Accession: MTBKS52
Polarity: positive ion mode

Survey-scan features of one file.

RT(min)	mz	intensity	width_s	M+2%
3.93	649.062	3.0e1	4	-
3.93	1272.079	2.3e1	2	-
3.93	630.085	1.7e1	4	-
3.94	447.066	4.8e1	3	-
3.94	448.069	3.5e1	4	-
3.94	681.113	1.5e1	6	-
3.96	130.970	4.5e1	16	-
3.97	112.019	1.5e1	6	-
3.97	641.233	2.0e1	4	-
3.98	141.959	2.6e1	13	-
3.99	128.953	3.4e1	15	-
3.99	334.127	2.2e1	2	-
4.00	582.116	6.7e1	5	-
4.01	580.098	2.1e1	8	-
4.02	337.038	6.9e1	4	-
4.03	352.141	3.1e1	3	-
4.03	155.069	2.4e1	3	-
4.03	272.102	6.0e1	3	-
4.03	416.206	3.1e1	5	-
4.03	102.020	1.9e1	3	-
4.04	660.750	2.4e1	2	-
4.05	618.022	4.5e1	3	-
4.07	587.090	6.7e1	4	-
4.07	1295.075	5.9e1	3	-
4.07	548.107	4.7e1	3	-
4.07	111.022	2.2e1	5	-
4.08	729.158	2.9e1	2	-
4.08	1408.047	5.4e1	4	-
4.08	339.492	3.2e1	2	-
4.09	304.151	4.8e1	2	-
4.09	702.045	3.6e1	3	-
4.10	293.055	6.4e1	4	-
4.11	431.067	7.6e1	3	-
4.11	610.216	2.7e1	4	-
4.11	843.022	2.4e1	3	-
4.12	471.063	4.6e1	3	-
4.12	169.050	2.9e1	3	-
4.13	375.105	2.2e1	3	-
4.13	487.041	1.4e1	3	-
4.14	111.026	1.8e1	4	-
4.14	159.102	4.0e1	6	-
4.15	619.028	5.5e1	2	-
4.15	588.090	3.0e1	5	-
4.15	957.061	2.3e1	4	-
4.15	310.026	2.2e1	4	-
4.16	618.018	8.0e1	3	-
4.16	529.091	2.1e1	5	-
4.17	1747.200	5.3e1	3	-
4.17	445.089	4.3e1	3	-
4.17	592.575	3.6e1	2	-
4.17	565.668	3.4e1	4	-
4.17	330.528	3.0e1	4	-
4.18	603.064	3.7e1	5	-
4.18	549.108	2.6e1	5	-
4.18	708.010	1.5e1	6	-
4.19	181.046	5.9e1	3	-
4.19	558.210	2.6e1	3	-
4.20	158.002	3.0e1	5	-
4.20	613.105	1.6e1	4	-
4.25	168.064	3.2e1	3	-
4.27	563.168	1.5e1	4	-
4.28	1213.186	4.7e1	4	-
4.29	598.871	8.0e1	4	-
4.29	633.079	5.3e1	5	-
4.29	1836.227	4.1e1	2	-
4.29	1214.158	3.3e1	3	-
4.29	1190.212	2.6e1	3	-
4.30	552.273	7.2e1	3	-
4.30	650.038	5.2e1	3	-
4.30	1245.132	5.0e1	3	-
4.30	595.703	4.8e1	3	-
4.30	612.106	2.4e1	5	-
4.31	577.110	4.6e1	4	-
4.31	141.960	3.0e1	16	-
4.32	141.964	2.9e1	4	-
4.35	593.110	5.1e1	5	-
4.35	612.119	2.4e1	8	-
4.35	580.105	1.4e1	2	-
4.36	158.004	3.1e1	4	-
4.36	130.972	4.1e1	3	-
4.36	594.093	2.1e1	3	-
4.39	779.120	7.2e1	2	-
4.39	813.061	3.0e1	3	-
4.39	147.045	2.9e1	2	-
4.40	202.087	6.7e1	4	-
4.40	771.147	5.0e1	3	-
4.41	1381.223	6.2e1	2	-
4.41	1543.236	5.3e1	2	-
4.42	1573.241	4.7e1	2	-
4.42	841.061	3.9e1	4	-
4.42	373.220	3.7e1	3	-
4.42	809.123	3.5e1	3	-
4.42	663.076	3.1e1	5	-
4.42	802.125	3.0e1	3	-
4.42	840.047	2.5e1	5	-
4.43	1305.178	4.5e1	3	-
4.43	649.095	4.3e1	3	-
4.43	840.060	3.8e1	5	-
4.43	1464.153	3.4e1	2	-
4.43	1272.198	2.6e1	3	-
4.43	340.033	2.5e1	4	-
4.44	219.096	6.9e1	3	-
4.47	155.035	2.5e1	2	-
4.47	339.050	2.2e1	6	-
4.48	736.677	4.2e1	3	-
4.48	249.102	2.6e1	5	-
4.49	737.022	5.6e1	5	-
4.49	158.003	3.3e1	5	-
4.49	141.966	3.0e1	3	-
4.49	594.091	1.7e1	4	-
4.50	611.105	6.5e1	7	-
4.50	102.021	1.3e1	5	-
4.51	802.160	6.4e1	3	-
4.51	374.200	5.3e1	3	-
4.52	110.023	1.3e1	5	-
4.52	777.021	2.9e1	4	-
4.52	186.957	2.4e1	12	-
4.55	611.118	6.0e1	9	-
4.56	423.105	3.0e1	3	-
4.56	637.125	2.9e1	4	-
4.57	711.113	3.2e1	3	-
4.57	111.023	2.9e1	27	-
4.58	612.131	2.5e1	4	-
4.59	788.149	8.1e1	4	-
4.60	102.018	1.7e1	9	-
4.63	370.223	7.7e1	4	-
4.63	607.135	2.8e1	4	-
4.63	111.985	1.9e1	3	-
4.64	233.076	5.3e1	3	-
4.65	312.111	7.7e1	4	-
4.65	670.107	4.7e1	4	-
4.65	359.121	3.9e1	2	-
4.66	543.141	7.8e1	3	-
4.68	186.956	2.8e1	4	-
4.68	789.125	2.8e1	5	-
4.68	303.038	1.9e1	4	-
4.68	578.103	2.7e1	6	-
4.68	576.104	1.9e1	2	-
4.69	540.208	7.7e1	4	-
4.69	332.146	4.7e1	4	-
4.70	110.021	1.5e1	7	-
4.71	263.083	2.1e1	3	-
4.72	112.022	1.7e1	5	-
4.72	156.968	1.3e1	4	-
4.73	130.969	5.4e1	20	-
4.73	130.008	1.7e1	8	-
4.73	102.015	1.7e1	4	-
4.73	159.964	1.4e1	6	-
4.74	158.001	3.0e1	8	-
4.74	655.136	7.1e1	3	-
4.76	578.118	2.8e1	3	-
4.77	111.986	1.4e1	8	-
4.78	344.236	3.3e1	4	-
4.79	128.954	5.4e1	41	-
4.79	130.969	4.6e1	3	-
4.79	343.098	2.1e1	3	-
4.81	141.961	3.8e1	22	-
4.81	578.110	2.9e1	3	-
4.82	757.956	6.4e1	3	-
4.82	207.063	4.2e1	3	-
4.82	624.232	3.2e1	5	-
4.83	147.043	5.0e1	5	-
4.83	463.101	3.0e1	5	-
4.84	823.123	7.1e1	5	-
4.84	802.589	6.0e1	3	-
4.84	758.618	3.5e1	4	-
4.85	855.070	7.6e1	4	-
4.85	823.135	7.4e1	3	-
4.85	1601.269	4.4e1	3	-
4.85	816.146	1.9e1	4	-
4.85	763.122	3.8e1	2	-
4.85	195.061	3.0e1	3	-
4.85	679.031	2.5e1	4	-
4.85	797.075	2.0e1	5	-
4.86	1571.275	7.4e1	3	44
4.86	826.052	3.8e1	5	-
4.86	812.616	3.1e1	4	-
4.87	413.044	3.2e1	4	-
4.87	1563.228	1.3e1	3	-
4.88	794.100	6.7e1	5	-
4.88	1594.187	5.9e1	4	-
4.88	795.074	4.7e1	5	-
4.88	1564.194	3.8e1	4	-
4.88	782.590	2.9e1	3	-
4.89	770.134	5.7e1	4	-
4.89	648.021	3.6e1	4	-
4.89	827.068	3.4e1	4	-
4.89	785.135	3.1e1	4	-
4.91	625.131	4.1e1	9	-
4.91	130.011	1.3e1	7	-
4.92	301.058	7.6e1	2	-
4.92	463.101	4.5e1	3	-
4.92	596.129	3.2e1	3	-
4.92	608.112	1.3e1	5	-
4.94	175.141	4.8e1	4	-
4.94	578.121	3.4e1	7	-
4.94	433.050	2.6e1	4	-
4.94	102.017	1.7e1	15	-
4.94	790.097	1.6e1	7	-
4.95	321.044	3.9e1	2	-
4.95	581.115	3.5e1	3	-
4.95	607.116	2.4e1	4	-
4.96	355.097	6.9e1	5	-
4.96	331.137	3.8e1	4	-
4.97	182.189	6.8e1	4	-
4.97	495.094	5.0e1	3	-
4.99	110.021	1.9e1	8	-
5.00	141.959	3.4e1	5	-
5.01	373.106	1.6e1	4	-
5.01	102.015	1.4e1	4	-
5.01	625.124	2.6e1	3	-
5.01	511.211	1.4e1	4	-
5.02	569.778	5.2e1	3	-
5.02	594.224	4.8e1	9	-
5.02	438.071	4.6e1	3	-
5.02	189.089	3.1e1	3	-
5.02	186.955	2.9e1	8	-
5.03	661.113	3.2e1	4	-
5.04	209.149	7.1e1	4	-
5.04	493.099	5.0e1	5	-
5.04	331.061	3.9e1	5	-
5.04	158.003	3.7e1	6	-
5.04	561.112	1.7e1	3	-
5.05	112.017	1.6e1	13	-
5.06	702.109	1.6e1	4	-
5.07	589.143	4.9e1	2	-
5.07	111.985	2.2e1	5	-
5.08	169.975	1.4e1	4	-
5.09	559.124	3.0e1	4	-
5.11	442.201	7.0e1	3	-
5.11	102.018	1.7e1	4	-
5.12	838.332	2.2e1	4	-
5.13	787.143	7.3e1	4	-
5.13	141.961	3.0e1	7	-
5.13	358.255	3.0e1	2	-
5.13	596.137	2.8e1	4	-
5.15	191.140	2.5e1	3	-
5.15	130.009	1.8e1	3	-
5.16	774.145	3.1e1	5	-
5.18	799.100	6.3e1	4	-
5.19	336.161	3.4e1	4	-
5.19	186.956	3.2e1	5	-
5.20	477.246	4.9e1	3	-
5.21	102.018	1.8e1	8	-
5.22	357.114	7.5e1	3	-
5.22	509.121	2.5e1	2	-
5.23	355.072	3.7e1	3	-
5.23	141.963	3.2e1	6	-
5.23	263.964	2.9e1	3	-
5.23	105.038	2.8e1	4	-
5.23	123.049	1.9e1	3	-
5.25	891.099	5.1e1	3	-
5.26	163.041	2.2e1	3	-
5.29	354.068	6.3e1	4	-
5.29	588.035	8.2e1	5	-
5.29	592.011	5.0e1	4	-
5.29	1530.147	4.8e1	3	-
5.29	1033.163	2.1e1	2	-
5.29	708.038	1.3e1	4	-
5.30	522.212	6.2e1	5	-
5.30	525.091	5.8e1	3	-
5.30	757.135	5.7e1	5	-
5.30	1009.118	5.4e1	5	-
5.30	590.039	3.3e1	4	-
5.31	758.123	3.5e1	4	-
5.31	956.139	2.6e1	3	-
5.31	111.987	1.8e1	11	-
5.32	955.171	4.6e1	3	-
5.32	509.092	2.4e1	3	-
5.33	565.120	1.5e1	4	-
5.33	110.021	1.4e1	18	-
5.34	845.137	6.4e1	4	-
5.34	515.109	4.3e1	3	-
5.34	801.144	2.5e1	6	-
5.34	141.960	3.1e1	10	-
5.34	102.021	1.6e1	4	-
5.35	195.134	4.7e1	4	-
5.35	799.103	2.3e1	4	-
5.35	846.154	2.0e1	4	-
5.35	307.069	1.7e1	3	-
5.35	191.141	1.6e1	3	-
5.35	948.053	1.3e1	4	-
5.36	158.002	3.4e1	14	-
5.36	102.016	2.1e1	4	-
5.37	186.957	2.6e1	5	-
5.37	948.710	1.4e1	4	-
5.38	520.204	4.0e1	4	-
5.40	835.192	6.8e1	3	-
5.40	110.022	1.5e1	8	-
5.40	169.977	1.5e1	8	-
5.42	128.958	4.7e1	7	-
5.42	141.963	3.8e1	4	-
5.43	130.969	5.8e1	58	-
5.43	130.009	1.9e1	7	-
5.43	684.122	1.4e1	5	-
5.44	775.146	4.4e1	3	-
5.44	112.023	1.5e1	4	-
5.45	149.027	1.7e1	3	-
5.45	241.060	1.3e1	3	-
5.46	720.155	5.0e1	3	-
5.46	128.954	4.2e1	12	-
5.47	283.139	3.5e1	4	-
5.47	130.014	1.5e1	4	-
5.50	112.021	1.9e1	5	-
5.51	829.146	2.6e1	5	-
5.51	834.168	2.5e1	4	-
5.51	479.085	1.4e1	5	-
5.52	963.176	3.2e1	4	-
5.52	772.154	1.5e1	4	-
5.53	714.146	5.3e1	3	-
5.53	514.109	4.5e1	4	-
5.53	285.160	3.8e1	5	-
5.53	102.020	1.8e1	9	-
5.54	736.162	3.8e1	4	-
5.54	141.961	3.3e1	9	-
5.55	715.134	6.5e1	4	-
5.55	717.145	1.4e1	5	-
5.56	113.969	5.2e1	7	-
5.56	115.969	1.4e1	4	-
5.58	433.214	4.7e1	2	-
5.62	128.953	4.9e1	31	-
5.62	158.002	3.6e1	16	-
5.63	186.953	3.4e1	27	-
5.63	111.984	1.9e1	14	-
5.66	771.175	7.8e1	3	-
5.67	141.959	3.4e1	8	-
5.67	743.186	2.8e1	5	-
5.67	551.100	1.9e1	2	-
5.67	182.974	1.6e1	3	-
5.67	209.077	1.6e1	3	-
5.69	112.962	1.4e1	3	-
5.71	739.115	2.2e1	4	-
5.72	741.146	3.1e1	4	-
5.73	773.195	7.0e1	2	-
5.73	579.092	6.7e1	3	-
5.73	711.138	2.8e1	3	-
5.75	456.208	2.4e1	3	-
5.76	110.021	2.0e1	14	-
5.77	213.141	6.2e1	3	-
5.77	331.067	6.0e1	4	-
5.83	759.133	5.9e1	3	-
5.83	754.195	5.0e1	3	-
5.83	186.951	2.2e1	4	-
5.83	556.123	1.8e1	3	-
5.83	761.136	1.8e1	3	-
5.84	719.163	5.6e1	4	-
5.84	112.019	2.1e1	18	-
5.86	227.020	3.9e1	3	-
5.86	141.959	3.3e1	5	-
5.87	113.967	6.5e1	63	-
5.89	775.138	4.3e1	5	-
5.89	121.033	2.4e1	5	-
5.89	139.041	7.7e1	5	-
5.89	233.979	2.7e1	4	-
5.90	831.158	3.4e1	4	-
5.91	102.020	1.9e1	9	-
5.93	689.146	4.7e1	3	-
5.93	1713.425	2.8e1	3	-
5.94	1278.711	7.0e1	5	-
5.94	1464.811	5.3e1	5	-
5.94	169.974	1.5e1	4	-
5.94	102.015	1.3e1	8	-
5.96	1713.463	1.9e1	3	-
5.98	158.002	3.4e1	12	-
5.98	745.142	2.9e1	2	-
5.99	211.127	5.3e1	4	-
5.99	115.965	1.8e1	3	-
6.00	115.969	1.4e1	6	-
6.04	469.083	6.8e1	3	-
6.05	775.146	6.4e1	4	-
6.05	186.954	4.1e1	14	-
6.07	557.126	2.8e1	4	-
6.07	156.964	1.4e1	3	-
6.08	761.141	3.0e1	2	-
6.09	671.145	4.8e1	4	-
6.10	527.115	2.4e1	3	-
6.11	629.076	3.5e1	4	-
6.11	141.963	4.2e1	8	-
6.12	158.004	3.5e1	8	-
6.13	630.090	2.0e1	3	-
6.13	102.020	1.9e1	7	-
6.14	186.956	4.1e1	9	-
6.14	111.986	2.4e1	13	-
6.14	110.022	2.2e1	14	-
6.16	130.968	6.3e1	19	-
6.16	1122.923	1.7e1	4	-
6.16	102.012	1.5e1	6	-
6.19	335.066	1.8e1	2	-
6.21	442.232	2.0e1	3	-
6.22	139.990	1.3e1	10	-
6.23	115.967	1.6e1	5	-
6.23	154.987	1.4e1	10	-
6.23	1048.170	1.3e1	4	-
6.24	115.078	3.3e1	3	-
6.24	796.196	1.9e1	3	-
6.25	102.020	1.7e1	5	-
6.28	331.062	2.2e1	6	-
6.28	287.043	1.7e1	3	-
6.30	128.954	5.0e1	20	-
6.31	399.176	5.8e1	4	-
